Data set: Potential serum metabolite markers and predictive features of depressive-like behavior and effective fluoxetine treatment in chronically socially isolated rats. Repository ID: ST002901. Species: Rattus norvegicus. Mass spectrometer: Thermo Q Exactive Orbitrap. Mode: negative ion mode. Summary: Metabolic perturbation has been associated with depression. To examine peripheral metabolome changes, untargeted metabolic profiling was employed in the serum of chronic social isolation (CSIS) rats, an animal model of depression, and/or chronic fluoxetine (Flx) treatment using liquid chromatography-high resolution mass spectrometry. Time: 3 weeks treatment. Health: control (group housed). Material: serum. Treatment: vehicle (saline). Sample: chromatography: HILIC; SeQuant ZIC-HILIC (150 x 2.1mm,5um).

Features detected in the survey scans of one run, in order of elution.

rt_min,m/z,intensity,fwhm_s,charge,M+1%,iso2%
9.66,289.0691,4.9e5,13,-,-,-
9.66,165.0413,4.4e5,13,-,-,-
9.66,94.9259,4.3e5,52,-,-,-
9.66,215.0692,4.0e5,13,-,-,-
9.66,130.0885,3.7e5,36,-,-,-
9.66,89.0280,3.6e5,29,-,-,-
9.66,292.1402,3.4e5,26,-,-,-
9.66,376.0392,3.3e5,16,-,-,-
9.66,323.0362,3.2e5,16,-,-,-
9.66,321.0381,3.1e5,26,-,-,-
9.66,85.0300,2.7e5,19,-,-,-
9.66,216.9453,2.7e5,13,-,-,-
9.66,537.0458,2.5e5,16,-,-,-
9.66,715.1128,2.4e5,13,-,-,-
9.66,535.0485,2.1e5,16,-,-,-
9.66,99.0097,2.0e5,16,-,-,-
9.66,374.0422,1.6e5,16,-,-,-
9.66,89.0027,1.2e5,36,-,-,-
9.66,700.1712,6.9e4,26,-,-,-
9.71,163.0259,1.2e5,19,-,-,-
9.77,192.0806,5.6e5,10,-,-,-
9.77,82.9723,3.8e5,19,-,-,-
9.77,247.0402,2.5e5,39,-,-,-
9.77,513.9956,1.9e5,23,-,-,-
9.77,192.0522,1.9e5,16,-,-,-
9.77,553.0208,1.2e5,23,-,-,-
9.77,526.5193,6.5e4,20,-,-,-
9.82,383.4844,2.8e5,16,-,-,-
9.82,245.1142,2.7e5,16,-,-,-
9.82,419.5148,2.6e5,16,-,-,-
9.82,420.5130,2.4e5,13,-,-,-
9.82,259.8159,2.3e5,20,-,-,-
9.82,488.4917,2.0e5,20,-,-,-
9.82,332.4784,1.6e5,16,-,-,-
9.82,393.0132,1.2e5,20,-,-,-
9.82,543.4919,1.1e5,16,-,-,-
9.82,568.9944,9.7e4,13,-,-,-
9.82,545.4882,9.3e4,13,-,-,-
9.82,555.0183,8.5e4,20,-,-,-
9.82,600.4892,7.7e4,13,-,-,-
